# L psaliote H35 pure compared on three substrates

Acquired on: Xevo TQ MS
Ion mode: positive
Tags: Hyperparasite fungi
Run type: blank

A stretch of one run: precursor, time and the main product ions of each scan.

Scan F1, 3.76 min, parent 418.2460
265.1971[7]
290.7633[4]
295.1968[6]
335.0150[8]
335.0323[12]
335.1516[5]
335.1705[7]
337.1901[9]
376.0341[4]
377.0205[4]
377.3247[100]
378.0053[5]
378.3205[15]
379.0136[8]

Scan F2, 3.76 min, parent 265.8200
114.0359[29]
141.0712[31]
142.9048[58]
151.9253[98]
155.0887[29]
168.8660[43]
173.0933[32]
177.1330[35]
179.9218[33]
208.0277[29]
223.9084[39]
225.1505[34]
226.1716[30]
228.2358[100]

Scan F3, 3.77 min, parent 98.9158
69.8677[83]
70.9427[97]
77.6679[94]
81.5225[91]
91.7529[100]

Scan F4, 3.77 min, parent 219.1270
95.9744[13]
96.9618[56]
128.9533[4]
135.9260[9]
135.9936[4]
137.9894[30]
139.9638[5]
141.0104[8]
149.1029[6]
178.0212[5]
201.0440[18]
203.1429[100]
204.1452[20]

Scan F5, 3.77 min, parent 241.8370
82.9444[19]
102.0938[13]
124.9553[16]
158.9034[17]
161.0049[14]
168.0305[75]
177.0321[13]
183.9344[100]
184.0635[21]
200.1946[21]
200.9630[13]
202.0519[14]
204.0268[15]
204.1484[19]

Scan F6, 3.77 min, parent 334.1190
172.8615[34]
217.8645[28]
219.8604[18]
225.9478[18]
235.9441[19]
248.9803[29]
251.0660[20]
252.8306[22]
253.0835[18]
275.9601[30]
276.9664[100]
293.0291[18]
294.9771[24]
295.1245[18]

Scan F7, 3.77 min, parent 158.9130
77.0369[30]
80.9383[17]
97.9699[21]
102.0175[29]
102.9682[25]
103.0133[36]
105.0713[26]
117.9631[100]
120.9904[13]
128.0634[38]
133.1037[14]
144.0852[18]
147.0450[37]
157.0629[39]

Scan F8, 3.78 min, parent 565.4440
91.0552[22]
131.0528[18]
263.1736[24]
281.1914[100]
324.8198[20]
367.7611[23]
388.7675[19]
441.4622[20]
441.7966[36]
448.5325[19]
461.1094[23]
461.7688[37]
485.1248[40]
551.6511[27]

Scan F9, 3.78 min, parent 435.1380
141.9725[11]
170.0053[24]
182.0749[16]
184.0149[16]
251.0436[13]
308.1396[15]
310.1626[25]
311.1676[41]
312.1699[14]
332.0124[10]
334.0195[36]
393.2997[100]
394.3001[43]
397.2932[42]

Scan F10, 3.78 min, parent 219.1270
95.9743[16]
96.9619[57]
128.9491[8]
135.9273[14]
137.9887[45]
139.9632[10]
141.0097[14]
166.0556[5]
201.0449[28]
203.1428[100]
204.1474[14]
205.1491[6]

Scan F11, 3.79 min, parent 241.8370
114.9572[40]
115.9806[29]
142.8992[17]
144.8648[20]
168.0160[18]
168.0317[26]
173.0209[19]
181.1811[18]
183.9322[100]
199.9336[27]
200.0320[16]
201.0200[17]
201.9371[21]
225.0431[28]

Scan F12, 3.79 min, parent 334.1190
172.8620[13]
189.0446[13]
217.8565[14]
250.8458[12]
252.0798[22]
252.8309[13]
253.9492[13]
255.0670[19]
275.9556[12]
276.9664[100]
293.0150[16]
293.2138[15]
294.9786[28]
332.1354[21]
